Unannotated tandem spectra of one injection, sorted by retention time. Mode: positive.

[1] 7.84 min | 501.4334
171.107 12
189.111 11
227.127 46
228.134 13
245.139 33
313.275 44
314.274 19
483.369 100
484.372 31
485.374 22

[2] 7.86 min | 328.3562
105.038 28
111.115 37
122.101 19
149.059 100
153.123 18
195.170 18
273.178 26
275.270 19
293.288 31
310.310 66

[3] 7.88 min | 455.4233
112.087 54
141.114 79
199.132 100
199.167 60
200.128 56
239.236 74
340.200 56
395.332 65
411.363 65
434.078 77

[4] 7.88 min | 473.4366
123.118 8
217.143 25
239.236 15
313.270 61
314.273 21
331.283 11
439.332 10
455.372 100
456.378 34
457.381 12

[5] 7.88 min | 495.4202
151.110 58
201.974 53
217.204 56
259.176 60
278.212 53
361.264 58
429.239 56
440.391 53
457.382 98
458.378 100

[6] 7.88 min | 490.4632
170.102 10
177.096 9
217.144 33
240.241 13
313.272 36
314.264 14
455.373 100
456.380 28
457.373 11
487.365 11

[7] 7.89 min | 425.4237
109.100 40
119.084 65
163.147 80
175.147 66
205.197 54
229.189 43
245.192 44
247.205 56
407.367 100
423.337 54

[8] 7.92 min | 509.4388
125.095 34
171.101 100
207.095 40
227.131 34
247.238 34
284.177 37
305.177 34
329.183 34
425.323 39
493.391 45

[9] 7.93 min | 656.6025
133.088 36
135.121 17
313.310 21
337.110 21
339.111 19
357.337 27
415.249 18
639.507 100
640.501 49
641.465 22

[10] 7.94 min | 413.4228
97.063 8
107.088 9
115.051 8
119.091 11
129.066 8
141.953 8
150.144 8
345.161 9
395.360 21
411.359 100

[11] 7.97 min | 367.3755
147.117 5
365.135 100

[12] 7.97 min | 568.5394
133.085 16
265.164 14
327.198 28
357.333 20
358.343 12
507.435 13
525.422 12
551.452 100
552.461 49
553.437 16

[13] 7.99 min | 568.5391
133.085 39
177.114 35
178.121 26
221.139 39
225.256 27
327.198 26
329.208 28
357.326 37
551.451 100
552.453 93

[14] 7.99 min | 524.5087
177.111 13
221.139 11
254.147 11
277.213 12
283.176 24
313.308 18
507.424 100
508.424 33
509.441 13
522.393 11

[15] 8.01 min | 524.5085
133.085 30
177.114 7
183.120 6
269.282 7
277.215 7
283.174 18
313.317 11
357.333 8
507.424 100
508.429 21

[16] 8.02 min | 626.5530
95.089 100
125.096 81
163.155 84
169.131 90
193.083 81
299.291 100
371.229 100
454.924 84
475.334 94
589.452 87

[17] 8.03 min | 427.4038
93.070 63
103.057 59
135.112 100
149.137 83
163.145 72
191.177 65
205.191 70
209.152 83
411.369 72
425.345 87

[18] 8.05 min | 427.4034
95.086 46
109.102 30
123.113 29
205.193 100
206.201 30
217.196 84
231.211 38
275.189 26
331.272 28
425.383 24

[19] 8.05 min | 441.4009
111.114 90
113.059 100
257.151 73
273.050 77
308.223 90
313.178 70
317.096 93
325.255 83
365.213 80
425.340 100

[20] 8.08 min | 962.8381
115.112 78
155.107 52
173.153 94
231.161 48
289.238 100
293.230 48
311.296 52
348.282 50
429.486 65
582.958 52

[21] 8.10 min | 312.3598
84.958 28
105.033 78
138.044 27
149.059 100
176.979 27
183.139 22
257.157 22
287.093 20
310.233 22

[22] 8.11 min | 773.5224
253.133 6
285.253 6
337.102 31
459.324 100
460.325 53
461.324 9
462.333 6
546.219 6
739.557 6
773.519 7

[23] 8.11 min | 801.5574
171.063 8
311.283 10
365.138 45
366.140 26
438.348 9
459.324 100
460.325 42
461.323 11
786.558 11
798.565 7

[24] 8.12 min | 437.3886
119.083 81
131.082 53
147.080 47
147.116 92
149.095 100
157.098 70
173.135 76
174.134 58
231.003 47
419.380 51

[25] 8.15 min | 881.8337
147.111 10
235.171 14
271.239 9
287.234 16
297.113 9
405.355 10
441.374 100
442.374 54
623.333 10
679.592 9

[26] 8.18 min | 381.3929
119.083 60
131.086 55
133.100 74
145.101 53
147.112 64
159.115 100
215.179 62
241.197 50
261.257 44
275.269 48

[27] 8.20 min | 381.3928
105.068 33
125.132 27
133.102 49
145.101 100
147.118 45
159.116 56
161.131 36
241.192 33
255.214 30
261.256 34

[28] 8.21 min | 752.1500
115.110 17
173.151 13
175.135 10
233.172 11
267.116 11
275.209 10
337.107 13
365.138 12
749.480 100
750.485 30

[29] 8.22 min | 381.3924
105.068 59
121.099 42
131.085 83
133.099 93
145.102 84
147.117 100
159.115 99
175.146 70
213.164 45
241.189 46

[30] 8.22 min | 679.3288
337.104 50
338.104 13
365.136 100
366.139 23
367.144 6

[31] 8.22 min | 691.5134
151.036 52
171.099 54
209.083 62
227.128 69
323.227 56
381.128 54
415.237 65
483.371 65
653.456 58
689.456 100

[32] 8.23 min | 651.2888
109.099 7
133.079 5
171.112 5
193.144 5
286.184 5
296.227 5
337.105 100
338.106 32
648.421 8
649.429 9

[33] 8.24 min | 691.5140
125.093 44
135.079 32
227.125 66
397.221 100
398.225 39
399.225 31
415.231 74
483.369 68
653.460 32
654.462 49

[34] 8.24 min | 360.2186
105.033 33
106.035 5
163.074 100
164.079 11

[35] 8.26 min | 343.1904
105.033 57
162.954 8
163.074 100
164.077 11
298.314 12
299.200 8
300.321 12
309.208 11
341.172 8
341.263 11

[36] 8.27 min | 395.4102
105.070 48
115.055 29
132.089 47
145.099 100
173.127 39
195.119 48
200.147 39
227.177 40
255.206 35
393.348 55

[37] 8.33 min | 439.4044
105.071 63
119.085 100
131.086 79
133.083 56
133.103 79
161.132 60
193.161 75
231.176 64
421.346 59
423.390 53

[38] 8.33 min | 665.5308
115.117 36
133.097 46
211.103 31
223.130 30
337.116 30
387.235 30
388.230 28
599.419 37
663.448 38
663.482 100

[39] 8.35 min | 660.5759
245.140 31
369.223 63
387.241 69
388.240 23
455.373 60
456.376 24
483.366 91
484.373 23
625.466 100
626.466 33

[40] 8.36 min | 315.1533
105.032 48
121.102 7
123.121 8
125.059 7
131.084 7
149.059 100
279.231 8
286.164 9
313.298 9
313.335 35

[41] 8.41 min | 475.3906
93.070 25
95.049 23
138.053 23
190.114 24
211.094 100
223.178 23
249.185 27
304.080 27
333.203 24
337.103 31

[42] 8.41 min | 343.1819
105.035 26
162.830 6
163.074 100
164.079 22
167.038 7
179.110 6
192.948 6
231.173 6
265.987 6
304.205 6

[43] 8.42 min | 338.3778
95.084 33
111.117 38
125.097 29
170.155 27
198.184 25
212.197 28
254.243 33
303.303 57
321.314 100
322.317 39

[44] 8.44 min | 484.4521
99.044 6
113.060 6
133.100 13
134.106 6
141.112 9
147.120 7
175.111 13
193.122 34
211.131 100
212.136 11

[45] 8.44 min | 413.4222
105.070 21
119.084 25
129.070 28
131.085 35
159.115 39
185.135 23
201.163 29
395.366 100
396.370 50
411.362 37

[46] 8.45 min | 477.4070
127.111 81
133.097 69
153.000 67
157.102 83
173.142 83
209.100 72
219.210 100
333.308 69
443.383 78
473.234 69

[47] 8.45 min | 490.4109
119.084 14
209.153 15
214.159 17
233.114 100
234.123 15
251.127 23
281.135 16
337.232 16
339.665 16
426.349 15

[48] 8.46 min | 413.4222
119.085 14
131.082 14
133.099 12
145.099 11
147.115 10
159.116 21
353.320 11
395.365 100
396.370 24
411.361 36

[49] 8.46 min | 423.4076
109.102 19
123.119 23
133.100 23
205.196 21
219.174 55
245.191 25
327.268 100
328.270 28
339.270 31
340.267 20

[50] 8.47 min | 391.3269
117.068 22
121.027 20
130.078 11
145.101 31
149.022 100
150.025 18
167.033 12
241.193 13
279.166 15
389.342 13

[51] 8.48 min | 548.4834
173.154 36
221.234 31
277.216 34
327.758 36
337.103 49
533.459 37
539.910 100
540.414 87
540.917 44
542.393 55

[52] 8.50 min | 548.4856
115.110 17
173.152 48
277.217 32
295.226 50
539.909 100
540.414 77
540.498 18
540.920 19
542.395 21
542.894 22

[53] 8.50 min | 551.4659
173.151 56
295.223 91
533.457 61
539.914 81
540.413 98
540.912 36
542.888 34
548.425 79
548.929 100
549.431 66

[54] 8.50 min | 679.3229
337.104 33
338.108 8
365.135 100
366.140 19

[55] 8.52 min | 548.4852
115.112 22
173.154 43
231.191 35
269.718 22
327.760 19
337.102 30
539.914 100
540.414 69
542.390 24
542.892 20

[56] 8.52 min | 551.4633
117.089 67
173.150 44
295.228 81
539.912 76
540.414 90
542.392 48
542.893 73
548.424 100
548.924 99
549.425 84

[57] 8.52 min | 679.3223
283.261 4
337.103 39
338.110 12
365.136 100
366.139 18

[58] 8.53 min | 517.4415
105.036 24
175.130 21
177.089 100
185.131 23
204.133 23
261.140 47
281.135 25
341.297 27
343.221 22
515.366 45

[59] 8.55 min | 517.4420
105.051 28
125.097 30
177.091 32
197.151 32
233.118 48
261.141 26
262.152 26
327.280 27
484.362 30
515.373 100

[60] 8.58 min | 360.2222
105.033 37
106.037 8
163.075 100
164.080 13

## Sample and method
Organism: Homo sapiens
MS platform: maXis
Preparation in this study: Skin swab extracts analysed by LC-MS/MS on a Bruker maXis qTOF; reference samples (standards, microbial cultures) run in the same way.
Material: skin swab
Study: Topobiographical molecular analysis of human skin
